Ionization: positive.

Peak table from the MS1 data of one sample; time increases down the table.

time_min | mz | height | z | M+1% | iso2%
4.20 | 702.440 | 2.8e3 | - | - | -
4.21 | 487.154 | 3.3e3 | - | - | -
4.21 | 841.674 | 4.4e3 | - | - | -
4.21 | 992.713 | 3.1e3 | - | - | -
4.22 | 266.174 | 4.8e3 | - | - | -
4.22 | 261.110 | 3.4e3 | - | - | -
4.22 | 357.137 | 3.3e3 | - | - | -
4.23 | 882.588 | 5.5e3 | - | - | -
4.23 | 758.560 | 3.1e3 | - | - | -
4.24 | 890.652 | 4.5e3 | - | - | -
4.24 | 934.498 | 4.0e3 | - | - | -
4.25 | 831.346 | 3.4e3 | - | - | -
4.26 | 929.129 | 2.1e4 | - | - | -
4.26 | 929.311 | 1.5e4 | - | - | -
4.26 | 307.181 | 6.3e3 | - | - | -
4.26 | 786.723 | 3.6e3 | - | - | -
4.26 | 851.783 | 1.5e4 | - | - | -
4.26 | 851.952 | 1.2e4 | - | - | -
4.26 | 786.342 | 9.9e3 | - | - | -
4.26 | 314.135 | 5.0e3 | - | - | -
4.26 | 932.493 | 4.2e3 | - | - | -
4.27 | 786.581 | 6.6e3 | - | - | -
4.27 | 852.116 | 6.0e3 | - | - | -
4.28 | 479.141 | 1.7e4 | 1 | 17 | 102
4.28 | 439.161 | 5.6e3 | - | - | -
4.28 | 854.865 | 3.9e3 | - | - | -
4.28 | 836.129 | 3.3e3 | - | - | -
4.28 | 702.442 | 8.1e3 | - | - | -
4.28 | 852.200 | 5.4e3 | - | - | -
4.28 | 756.456 | 5.3e3 | - | - | -
4.28 | 724.423 | 3.9e3 | - | - | -
4.28 | 257.979 | 3.9e3 | - | - | -
4.28 | 794.421 | 2.6e3 | - | - | -
4.29 | 290.075 | 8.3e3 | - | - | -
4.29 | 292.076 | 3.5e3 | - | - | -
4.29 | 781.562 | 2.9e3 | - | - | -
4.30 | 202.216 | 5.2e3 | - | - | -
4.30 | 353.230 | 2.9e3 | - | - | -
4.30 | 946.316 | 2.7e3 | - | - | -
4.31 | 987.998 | 2.9e3 | - | - | -
4.31 | 882.303 | 3.3e3 | - | - | -
4.32 | 761.585 | 3.3e3 | - | - | -
4.32 | 794.270 | 2.9e3 | - | - | -
4.32 | 758.568 | 3.8e3 | - | - | -
4.32 | 219.896 | 3.4e3 | - | - | -
4.34 | 841.281 | 4.3e3 | - | - | -
4.35 | 199.183 | 1.2e4 | - | - | -
4.35 | 282.903 | 3.0e3 | - | - | -
4.35 | 262.236 | 5.6e3 | - | - | -
4.35 | 841.707 | 3.8e3 | - | - | -
4.36 | 721.343 | 2.8e3 | - | - | -
4.36 | 761.595 | 2.6e3 | - | - | -
4.37 | 558.608 | 1.3e4 | - | - | -
4.37 | 929.223 | 5.5e3 | - | - | -
4.37 | 754.413 | 4.3e3 | - | - | -
4.37 | 282.907 | 3.1e3 | - | - | -
4.37 | 946.383 | 2.6e3 | - | - | -
4.39 | 245.138 | 5.1e3 | - | - | -
4.39 | 163.074 | 3.4e3 | - | - | -
4.39 | 323.082 | 2.7e3 | - | - | -
4.40 | 246.151 | 4.8e3 | - | - | -
4.40 | 226.215 | 2.6e3 | - | - | -
4.41 | 216.101 | 2.6e3 | - | - | -
4.41 | 721.243 | 2.6e3 | - | - | -
4.41 | 732.488 | 1.3e4 | 1 | 32 | -
4.41 | 239.969 | 8.6e3 | - | - | -
4.41 | 754.472 | 4.6e3 | - | - | -
4.41 | 257.979 | 4.2e3 | - | - | -
4.41 | 574.397 | 3.8e3 | - | - | -
4.41 | 556.384 | 3.1e3 | - | - | -
4.41 | 980.864 | 2.6e3 | - | - | -
4.42 | 782.563 | 3.4e3 | - | - | -
4.42 | 210.186 | 3.1e3 | - | - | -
4.43 | 219.896 | 3.6e3 | - | - | -
4.44 | 272.933 | 7.2e3 | - | - | -
4.45 | 584.361 | 7.0e3 | - | - | -
4.45 | 282.903 | 3.0e3 | - | - | -
4.45 | 741.457 | 4.1e3 | - | - | -
4.45 | 810.598 | 3.0e3 | - | - | -
4.46 | 797.108 | 2.6e3 | - | - | -
4.48 | 657.234 | 6.5e3 | - | - | -
4.49 | 219.899 | 3.8e3 | - | - | -
4.49 | 784.581 | 3.2e3 | - | - | -
4.49 | 236.999 | 2.8e3 | - | - | -
4.51 | 282.907 | 3.4e3 | - | - | -
4.51 | 198.940 | 1.4e4 | - | - | -
4.51 | 273.955 | 9.4e3 | - | - | -
4.53 | 257.975 | 4.3e3 | - | - | -
4.53 | 255.945 | 1.5e4 | - | - | -
4.54 | 748.481 | 3.8e3 | - | - | -
4.54 | 181.121 | 2.8e3 | - | - | -
4.57 | 257.979 | 4.2e3 | - | - | -
4.58 | 938.479 | 2.9e3 | - | - | -
4.58 | 860.275 | 2.9e3 | - | - | -
4.59 | 185.022 | 3.3e3 | - | - | -
4.60 | 287.173 | 8.6e3 | - | - | -
4.60 | 265.190 | 4.2e3 | - | - | -
4.60 | 784.581 | 2.6e3 | - | - | -
4.61 | 141.958 | 4.8e3 | - | - | -
4.62 | 367.135 | 7.5e3 | - | - | -
4.63 | 90.526 | 3.2e3 | - | - | -
4.64 | 282.907 | 3.5e3 | - | - | -
4.65 | 250.177 | 7.7e3 | - | - | -
4.65 | 700.462 | 8.7e3 | 1 | 39 | -
4.65 | 542.367 | 4.8e3 | - | - | -
4.66 | 185.114 | 2.7e3 | - | - | -
4.67 | 279.092 | 1.0e4 | 1 | 19 | -
4.67 | 362.192 | 5.0e3 | - | - | -
4.67 | 301.075 | 3.3e3 | - | - | -
4.67 | 90.507 | 3.1e3 | - | - | -
4.69 | 271.188 | 8.6e3 | - | - | -
4.69 | 185.022 | 3.6e3 | - | - | -
4.71 | 154.990 | 2.6e3 | - | - | -
4.72 | 344.211 | 4.8e3 | - | - | -
4.73 | 782.567 | 4.6e3 | - | - | -
4.73 | 308.125 | 4.1e3 | - | - | -
4.73 | 270.168 | 2.9e3 | - | - | -
4.75 | 236.999 | 2.8e3 | - | - | -
4.76 | 112.978 | 1.0e4 | - | - | -
4.76 | 282.907 | 3.7e3 | - | - | -
4.78 | 165.045 | 3.5e3 | - | - | -
4.79 | 359.289 | 7.3e3 | - | - | -
4.80 | 257.975 | 4.4e3 | - | - | -
4.80 | 790.553 | 2.8e3 | - | - | -
4.82 | 90.506 | 3.5e3 | - | - | -
4.83 | 373.273 | 1.5e4 | 1 | 25 | -
4.83 | 353.157 | 1.3e4 | 1 | 15 | -
4.83 | 244.638 | 5.3e3 | 2 | 36 | -
4.83 | 447.240 | 3.5e3 | - | - | -
4.83 | 431.275 | 3.0e3 | - | - | -
4.83 | 348.201 | 2.6e3 | - | - | -
4.83 | 257.979 | 4.4e3 | - | - | -
4.83 | 493.245 | 3.3e3 | - | - | -
4.83 | 224.124 | 3.1e3 | - | - | -
4.86 | 475.243 | 3.2e3 | - | - | -
4.86 | 365.277 | 3.0e3 | - | - | -
4.87 | 255.157 | 3.1e3 | - | - | -
4.88 | 282.903 | 4.4e3 | - | - | -
4.88 | 761.587 | 2.9e3 | - | - | -
4.89 | 219.896 | 4.8e3 | - | - | -
4.89 | 350.140 | 2.7e3 | - | - | -
4.90 | 171.140 | 3.7e3 | - | - | -
4.90 | 171.136 | 3.7e3 | - | - | -
4.91 | 290.944 | 4.2e3 | - | - | -
4.91 | 256.263 | 2.8e3 | - | - | -
4.92 | 255.945 | 1.5e4 | - | - | -
4.92 | 208.943 | 4.8e3 | - | - | -
4.92 | 171.992 | 4.0e3 | - | - | -
4.92 | 257.975 | 4.3e3 | - | - | -
4.92 | 782.573 | 2.6e3 | - | - | -
4.93 | 301.284 | 3.8e3 | - | - | -
4.94 | 236.999 | 3.0e3 | - | - | -
4.95 | 318.299 | 3.8e3 | - | - | -
4.96 | 344.218 | 3.3e3 | - | - | -
4.96 | 256.954 | 3.3e3 | - | - | -
4.97 | 348.076 | 3.0e3 | 2 | 45 | -
4.98 | 614.182 | 1.2e4 | 1 | 35 | -
4.98 | 616.426 | 9.0e3 | - | - | -
4.98 | 700.131 | 5.5e3 | - | - | -
4.98 | 357.083 | 3.9e3 | 2 | 53 | -
4.98 | 684.163 | 4.7e3 | 1 | 32 | -
4.98 | 245.080 | 4.1e3 | - | - | -
4.99 | 149.022 | 2.6e3 | - | - | -
4.99 | 358.228 | 3.3e3 | - | - | -
5.00 | 288.291 | 8.2e3 | - | - | -
5.00 | 385.305 | 8.1e3 | 1 | 21 | -
5.01 | 118.064 | 9.6e3 | - | - | -
5.01 | 336.570 | 3.8e3 | - | - | -
5.01 | 216.950 | 3.4e3 | - | - | -
5.01 | 229.143 | 3.0e3 | - | - | -
5.02 | 255.942 | 1.8e4 | - | - | -
5.02 | 169.976 | 2.9e3 | - | - | -
5.02 | 176.553 | 2.8e3 | - | - | -
5.02 | 272.933 | 9.0e3 | - | - | -
5.03 | 247.891 | 2.8e3 | - | - | -
5.05 | 272.257 | 8.9e3 | - | - | -
5.05 | 254.249 | 5.5e3 | - | - | -
5.05 | 218.151 | 4.1e3 | - | - | -
5.05 | 176.971 | 3.3e3 | - | - | -
5.06 | 260.238 | 2.9e3 | - | - | -
5.06 | 247.894 | 2.6e3 | - | - | -
5.07 | 139.017 | 6.1e3 | - | - | -
5.08 | 255.945 | 1.6e4 | - | - | -
5.08 | 239.966 | 1.0e4 | - | - | -
5.08 | 188.917 | 2.7e3 | - | - | -
5.09 | 128.019 | 1.3e4 | - | - | -
5.09 | 130.966 | 2.3e4 | - | - | -
5.10 | 123.040 | 1.2e4 | - | - | -
5.11 | 443.234 | 7.0e3 | 1 | 25 | -
5.11 | 82.014 | 3.7e3 | - | - | -
5.11 | 318.106 | 9.0e3 | 1 | 17 | 46
5.11 | 535.205 | 8.3e3 | 1 | 24 | 103
5.14 | 761.589 | 3.1e3 | - | - | -
5.16 | 254.249 | 1.2e4 | - | - | -
5.17 | 348.213 | 4.3e3 | - | - | -
5.17 | 327.008 | 2.8e3 | - | - | -
5.17 | 348.990 | 4.1e3 | - | - | -
5.17 | 329.003 | 3.1e3 | - | - | -
5.17 | 251.000 | 2.6e3 | - | - | -
5.18 | 255.945 | 1.7e4 | - | - | -
5.18 | 214.252 | 1.3e4 | 1 | 16 | -
5.18 | 247.894 | 2.8e3 | - | - | -
5.19 | 327.178 | 8.7e3 | 1 | 14 | -
5.19 | 419.239 | 2.9e3 | - | - | -
5.20 | 605.550 | 3.1e3 | - | - | -
5.21 | 118.065 | 9.8e3 | - | - | -
5.21 | 256.299 | 6.1e3 | - | - | -
5.24 | 230.246 | 2.0e4 | 1 | 15 | -
5.24 | 237.002 | 2.7e3 | - | - | -
5.25 | 344.281 | 6.8e3 | - | - | -
5.25 | 247.891 | 2.6e3 | - | - | -
5.25 | 272.936 | 8.6e3 | - | - | -
5.26 | 605.547 | 2.9e3 | 1 | 45 | -
5.27 | 238.216 | 4.7e3 | - | - | -
5.28 | 129.979 | 3.2e3 | - | - | -
5.28 | 169.046 | 4.8e3 | - | - | -
5.30 | 462.341 | 3.1e3 | - | - | -
5.30 | 847.051 | 2.8e3 | - | - | -
5.30 | 787.612 | 2.7e3 | - | - | -
5.30 | 839.458 | 4.5e3 | - | - | -
5.30 | 839.661 | 3.9e3 | - | - | -
5.30 | 839.260 | 3.9e3 | - | - | -
5.30 | 839.861 | 3.2e3 | - | - | -
5.31 | 257.975 | 3.9e3 | - | - | -
5.32 | 147.035 | 2.9e3 | - | - | -
5.33 | 174.127 | 1.2e4 | 1 | 16 | -
5.34 | 158.960 | 9.6e3 | - | - | -
5.34 | 209.190 | 3.9e3 | - | - | -
5.34 | 261.110 | 2.6e3 | - | - | -
5.34 | 280.263 | 1.2e4 | 1 | 16 | -
5.35 | 168.027 | 3.0e3 | - | - | -
5.36 | 324.235 | 7.4e3 | 1 | 22 | -
5.36 | 282.903 | 4.1e3 | - | - | -
5.37 | 272.936 | 8.2e3 | - | - | -
5.37 | 242.282 | 2.7e3 | - | - | -
5.40 | 184.002 | 1.0e4 | - | - | -
5.40 | 236.999 | 2.9e3 | - | - | -
5.41 | 118.121 | 1.1e4 | - | - | -
5.41 | 165.045 | 3.2e3 | - | - | -
5.41 | 453.169 | 6.4e3 | - | - | -
5.42 | 437.193 | 2.0e4 | 1 | 23 | -
5.42 | 415.211 | 6.5e3 | 1 | 26 | -
5.42 | 438.194 | 4.3e3 | - | - | -
5.42 | 514.316 | 4.3e3 | 1 | 30 | -
5.42 | 461.272 | 3.0e3 | - | - | -
5.44 | 362.172 | 5.1e3 | - | - | -
5.45 | 229.142 | 2.7e3 | - | - | -
5.45 | 238.109 | 2.3e4 | 2 | 22 | -
5.45 | 325.138 | 1.0e4 | 1 | 16 | -
5.45 | 159.076 | 9.5e3 | - | - | -
5.45 | 307.128 | 8.8e3 | 1 | 15 | -
5.45 | 482.322 | 6.0e3 | 1 | 29 | -
5.45 | 521.216 | 5.7e3 | 1 | 29 | -
5.46 | 268.261 | 3.9e3 | - | - | -
5.46 | 790.553 | 2.6e3 | - | - | -
5.47 | 288.200 | 7.1e3 | 1 | 16 | -
5.47 | 260.925 | 3.3e3 | - | - | -
5.47 | 301.130 | 2.8e3 | - | - | -
5.48 | 168.028 | 2.7e3 | - | - | -
5.49 | 169.045 | 4.5e3 | - | - | -
5.49 | 337.234 | 3.6e3 | - | - | -
5.50 | 468.309 | 1.1e4 | 1 | 22 | -
5.50 | 293.209 | 7.3e3 | 1 | 20 | -
5.50 | 395.325 | 5.8e3 | 1 | 27 | -
5.50 | 253.633 | 2.6e3 | - | - | -
5.51 | 457.230 | 8.5e3 | 1 | 26 | -
5.51 | 280.099 | 8.3e3 | - | - | -
5.51 | 231.907 | 7.1e3 | - | - | -
5.51 | 151.035 | 5.9e3 | - | - | -
5.51 | 100.112 | 3.6e3 | - | - | -
5.52 | 167.012 | 1.8e4 | - | - | -
5.52 | 118.064 | 1.2e4 | - | - | -
5.52 | 539.207 | 1.5e4 | 1 | 21 | -
5.52 | 627.534 | 3.6e3 | - | - | -
5.52 | 168.023 | 2.8e3 | - | - | -
5.54 | 110.008 | 1.0e4 | - | - | -
5.54 | 531.267 | 3.9e3 | 1 | 30 | -
5.55 | 272.200 | 7.1e3 | 1 | 17 | -
5.55 | 165.047 | 3.0e3 | - | - | -
5.55 | 282.277 | 3.0e3 | - | - | -
5.55 | 300.288 | 5.5e3 | - | - | -
5.55 | 258.278 | 5.0e3 | - | - | -
5.55 | 256.168 | 3.1e3 | - | - | -
5.55 | 282.281 | 3.0e3 | - | - | -
5.56 | 167.549 | 2.9e3 | - | - | -
5.57 | 288.200 | 7.8e3 | - | - | -
5.57 | 217.104 | 3.1e3 | - | - | -
5.59 | 126.989 | 4.2e3 | - | - | -
5.59 | 229.139 | 2.8e3 | - | - | -
5.60 | 790.559 | 3.4e3 | - | - | -
5.60 | 426.262 | 1.1e4 | 1 | 21 | -
5.60 | 61.008 | 5.5e3 | - | - | -
5.60 | 165.046 | 3.2e3 | - | - | -
5.61 | 236.999 | 2.8e3 | - | - | -
5.61 | 455.382 | 1.5e4 | 1 | 24 | -
5.61 | 375.214 | 3.2e3 | - | - | -
5.62 | 382.316 | 8.7e3 | 1 | 21 | -
5.62 | 175.131 | 6.3e3 | - | - | -
5.62 | 295.607 | 4.6e3 | - | - | -
5.63 | 253.633 | 2.2e4 | 2 | 24 | -
5.63 | 490.290 | 1.7e4 | 1 | 20 | -
5.63 | 552.261 | 8.7e3 | 1 | 25 | -
5.63 | 262.637 | 4.1e3 | - | - | -
5.63 | 492.303 | 2.7e3 | 1 | 42 | -
5.63 | 321.131 | 3.9e3 | - | - | -
5.63 | 569.252 | 2.8e3 | - | - | -
5.63 | 149.059 | 2.7e3 | - | - | -
5.64 | 437.194 | 3.5e3 | - | - | -
5.64 | 156.040 | 4.9e3 | 2 | 16 | -
5.65 | 263.198 | 7.9e3 | - | - | -
5.65 | 703.577 | 2.6e3 | - | - | -
5.65 | 263.201 | 8.0e3 | - | - | -
5.65 | 282.281 | 4.0e3 | - | - | -
5.66 | 452.275 | 3.9e3 | - | - | -
5.66 | 247.891 | 2.7e3 | - | - | -
5.66 | 396.309 | 2.7e3 | - | - | -
5.66 | 311.257 | 2.6e3 | - | - | -
5.67 | 73.532 | 3.0e3 | - | - | -
5.68 | 518.319 | 3.8e3 | 1 | 28 | -
5.68 | 257.979 | 3.8e3 | - | - | -
5.68 | 384.295 | 3.3e3 | - | - | -
5.68 | 389.252 | 2.8e3 | - | - | -
5.69 | 494.322 | 1.8e4 | 1 | 21 | -
5.69 | 266.641 | 4.0e3 | - | - | -
5.69 | 542.323 | 3.3e3 | 1 | 30 | -
5.69 | 350.254 | 6.3e3 | 1 | 27 | -
5.69 | 247.894 | 2.6e3 | - | - | -
5.70 | 272.933 | 9.0e3 | - | - | -
5.70 | 185.115 | 4.5e3 | - | - | -
5.70 | 229.139 | 2.7e3 | - | - | -
5.70 | 603.533 | 2.9e3 | - | - | -
5.70 | 446.308 | 2.9e3 | - | - | -
5.71 | 241.175 | 2.9e3 | - | - | -
5.71 | 255.945 | 1.5e4 | - | - | -
5.71 | 118.121 | 1.3e4 | - | - | -
5.73 | 787.601 | 2.6e3 | - | - | -
5.74 | 518.324 | 4.1e3 | - | - | -
5.74 | 273.166 | 3.4e3 | - | - | -
5.74 | 149.060 | 1.2e4 | 1 | 11 | -
5.74 | 134.117 | 7.1e3 | - | - | -
5.74 | 273.169 | 3.8e3 | - | - | -
5.75 | 284.292 | 6.9e3 | - | - | -
5.75 | 322.274 | 6.2e3 | 1 | 21 | -
5.75 | 264.268 | 4.3e3 | - | - | -
5.75 | 322.270 | 5.9e3 | 1 | 22 | -
5.75 | 252.269 | 5.1e3 | - | - | -
5.76 | 445.339 | 2.6e3 | - | - | -
5.77 | 358.168 | 3.3e3 | - | - | -
5.77 | 410.266 | 5.3e3 | 1 | 23 | -
5.78 | 490.223 | 6.7e3 | 1 | 24 | -
5.78 | 245.615 | 6.6e3 | 2 | 23 | -
5.78 | 447.180 | 5.8e3 | 1 | 21 | -
5.78 | 434.267 | 4.4e3 | 1 | 24 | -
5.78 | 311.257 | 3.9e3 | - | - | -
5.79 | 416.337 | 1.0e4 | 1 | 25 | -
5.80 | 578.276 | 1.2e4 | 1 | 28 | -
5.80 | 308.614 | 6.3e3 | 2 | 33 | -
5.80 | 494.553 | 5.4e3 | - | - | -
5.80 | 595.265 | 3.7e3 | 1 | 24 | -
5.80 | 476.312 | 2.8e3 | - | - | -
5.81 | 374.317 | 6.8e3 | 1 | 24 | -
5.81 | 258.650 | 3.7e3 | 2 | 38 | -
5.81 | 275.644 | 3.0e3 | - | - | -
5.81 | 242.282 | 9.4e3 | 1 | 16 | -
5.81 | 240.267 | 2.5e3 | - | - | -
5.82 | 242.285 | 8.9e3 | 1 | 17 | -
5.83 | 502.292 | 1.9e4 | 1 | 23 | -
5.83 | 482.323 | 7.7e3 | 1 | 23 | -
5.84 | 361.271 | 7.0e3 | 1 | 29 | -
5.84 | 398.316 | 2.6e3 | - | - | -
5.84 | 277.236 | 1.3e4 | - | - | -
5.84 | 315.192 | 4.1e3 | - | - | -
5.84 | 322.295 | 3.6e3 | - | - | -
5.85 | 217.101 | 3.2e3 | - | - | -
5.85 | 283.244 | 3.0e3 | - | - | -
5.85 | 258.278 | 6.8e3 | 1 | 17 | -
5.85 | 257.975 | 3.2e3 | - | - | -
5.86 | 321.262 | 1.8e4 | - | - | -
5.86 | 304.299 | 1.0e4 | 1 | 21 | -
5.86 | 511.157 | 1.5e4 | 1 | 25 | -
5.87 | 527.131 | 9.0e3 | - | - | -
5.87 | 282.903 | 4.2e3 | - | - | -
5.88 | 337.271 | 7.5e3 | - | - | -
5.88 | 256.299 | 4.7e3 | 1 | 19 | -
5.88 | 267.143 | 4.3e3 | - | - | -
5.88 | 784.581 | 2.6e3 | - | - | -
5.89 | 478.290 | 1.8e4 | 1 | 23 | -
5.89 | 355.208 | 4.5e3 | - | - | -
5.90 | 217.104 | 3.3e3 | - | - | -
5.90 | 284.295 | 9.8e3 | - | - | -
5.90 | 330.301 | 7.3e3 | - | - | -
5.91 | 279.647 | 1.6e4 | 2 | 26 | -
5.91 | 502.293 | 1.5e4 | 1 | 22 | -
5.91 | 542.319 | 9.2e3 | 1 | 26 | -
5.91 | 568.339 | 6.0e3 | - | - | -
5.91 | 321.622 | 2.6e3 | 2 | 35 | -
5.92 | 291.646 | 5.9e3 | 2 | 38 | -
5.92 | 169.044 | 4.1e3 | - | - | -
5.93 | 400.270 | 2.6e3 | - | - | -
5.93 | 291.196 | 3.3e3 | - | - | -
